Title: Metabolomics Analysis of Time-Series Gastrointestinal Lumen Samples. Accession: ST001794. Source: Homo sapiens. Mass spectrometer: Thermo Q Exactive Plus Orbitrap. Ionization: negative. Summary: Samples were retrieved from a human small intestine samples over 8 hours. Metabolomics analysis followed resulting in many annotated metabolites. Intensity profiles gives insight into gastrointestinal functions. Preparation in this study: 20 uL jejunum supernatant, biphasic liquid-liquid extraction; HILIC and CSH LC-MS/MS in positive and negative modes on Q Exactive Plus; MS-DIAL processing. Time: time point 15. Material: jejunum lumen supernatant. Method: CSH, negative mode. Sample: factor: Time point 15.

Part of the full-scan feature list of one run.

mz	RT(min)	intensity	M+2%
201.9480	1.54	1.5e5	-
428.3152	1.54	1.5e5	-
236.9151	1.54	1.4e5	-
725.3947	1.54	1.4e5	-
326.2768	1.54	1.1e5	-
226.0895	1.54	9.6e4	-
821.4128	1.55	1.3e5	-
199.1691	1.55	1.1e5	-
370.8669	1.55	9.4e4	-
265.2161	1.56	6.5e5	-
137.0258	1.56	3.9e5	-
487.1808	1.56	2.2e5	-
213.0201	1.56	1.4e5	-
287.9100	1.56	1.2e5	-
327.2887	1.56	1.0e5	-
325.2734	1.57	5.5e5	-
409.2034	1.57	5.4e5	26
135.0342	1.57	2.1e5	-
157.0853	1.57	1.2e5	-
395.2184	1.57	3.0e5	-
566.3444	1.57	2.2e5	-
116.0238	1.57	1.1e5	-
212.0547	1.58	3.7e5	-
240.8694	1.58	1.5e5	-
365.2050	1.58	1.3e5	-
298.1288	1.58	9.8e4	-
478.2918	1.59	7.6e5	-
363.2084	1.59	4.3e5	-
234.9195	1.59	3.3e5	-
659.5061	1.59	1.0e5	-
501.1964	1.60	5.1e5	-
423.2190	1.60	2.7e5	102
409.2337	1.60	7.0e5	-
385.1901	1.60	2.1e5	-
211.2229	1.60	1.2e5	-
568.3599	1.61	4.3e5	-
283.2419	1.61	2.6e5	-
233.9229	1.61	2.1e5	-
135.0343	1.61	2.0e5	-
427.2103	1.61	1.2e5	-
